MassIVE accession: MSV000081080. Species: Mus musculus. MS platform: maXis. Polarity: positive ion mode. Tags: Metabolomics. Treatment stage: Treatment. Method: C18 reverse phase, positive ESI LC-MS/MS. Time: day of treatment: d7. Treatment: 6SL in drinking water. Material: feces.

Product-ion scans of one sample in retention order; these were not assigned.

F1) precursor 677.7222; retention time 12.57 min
m/z (Th) = 327.2304 343.8831 482.3600 489.3271 496.3539 511.3595 558.6214 640.9452 642.4383 677.7168
I(rel) = 1853 1451 1364 1346 1364 1486 1661 1433 1381 10000

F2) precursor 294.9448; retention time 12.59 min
m/z (Th) = 99.9491 115.9661 116.9756 117.9633 117.9903 119.9563 172.0976 211.9506 221.1022 229.9630
I(rel) = 1210 10000 1134 6143 1379 3328 1305 1777 1399 2325

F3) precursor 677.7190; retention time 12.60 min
m/z (Th) = 338.2215 427.1997 474.1673 482.3320 511.3407 524.8531 540.3677 673.4976 675.7023 677.7167
I(rel) = 809 831 1072 853 831 1565 919 864 875 10000

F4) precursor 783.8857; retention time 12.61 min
m/z (Th) = 409.2748 447.3021 448.2980 467.3098 496.3333 525.3588 525.8665 679.4700 737.5135 783.8870
I(rel) = 307 245 232 282 317 288 262 229 376 10000

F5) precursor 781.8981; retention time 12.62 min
m/z (Th) = 233.1750 380.2572 389.2601 438.2928 447.3028 467.3161 525.3609 583.4079 737.5077 747.0298
I(rel) = 7500 9214 10000 9609 7793 6567 8579 8037 6567 7207

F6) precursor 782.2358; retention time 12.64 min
m/z (Th) = 313.2035 389.2529 438.3008 467.8221 496.3290 525.3585 525.8585 554.3783 554.8815 747.2615
I(rel) = 5420 5337 6011 5674 10000 5967 4832 8066 5840 4958

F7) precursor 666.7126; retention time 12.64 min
m/z (Th) = 288.0287 373.2478 411.2134 458.3051 493.3374 497.1284 555.8719 596.4011 605.4312 666.7226
I(rel) = 4796 4452 5000 5344 4452 4728 5344 5548 4521 10000

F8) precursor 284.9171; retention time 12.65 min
m/z (Th) = 115.9668 118.9708 192.8765 194.8702 202.8710 210.8884 220.8767 228.8984 233.9065 235.8976
I(rel) = 10000 3667 5166 4595 3857 8403 3667 9521 5117 3428

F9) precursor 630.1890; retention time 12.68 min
m/z (Th) = 158.9680 177.1548 328.2068 389.2617 425.2001 468.3092 483.3431 612.9184 627.9218 630.1821
I(rel) = 1779 1276 1548 1381 1318 1401 1548 1298 1381 10000

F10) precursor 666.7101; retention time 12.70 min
m/z (Th) = 233.0832 243.8280 337.7280 401.7535 419.9578 474.3329 562.9116 609.1135 663.4515 666.7159
I(rel) = 1611 1312 1279 1428 1428 1262 1478 1545 1860 10000

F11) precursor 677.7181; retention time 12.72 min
m/z (Th) = 89.0633 343.2231 366.2508 373.2377 453.3002 545.3842 562.7820 641.9463 650.4462 677.7234
I(rel) = 1572 1051 978 947 1166 999 1041 1082 937 10000

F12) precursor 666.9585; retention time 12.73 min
m/z (Th) = 402.2675 415.2821 431.3104 463.0103 467.3159 525.3693 651.1055 656.4602 662.4257 666.9633
I(rel) = 1211 1195 1257 1273 1776 1242 1305 1510 1431 10000
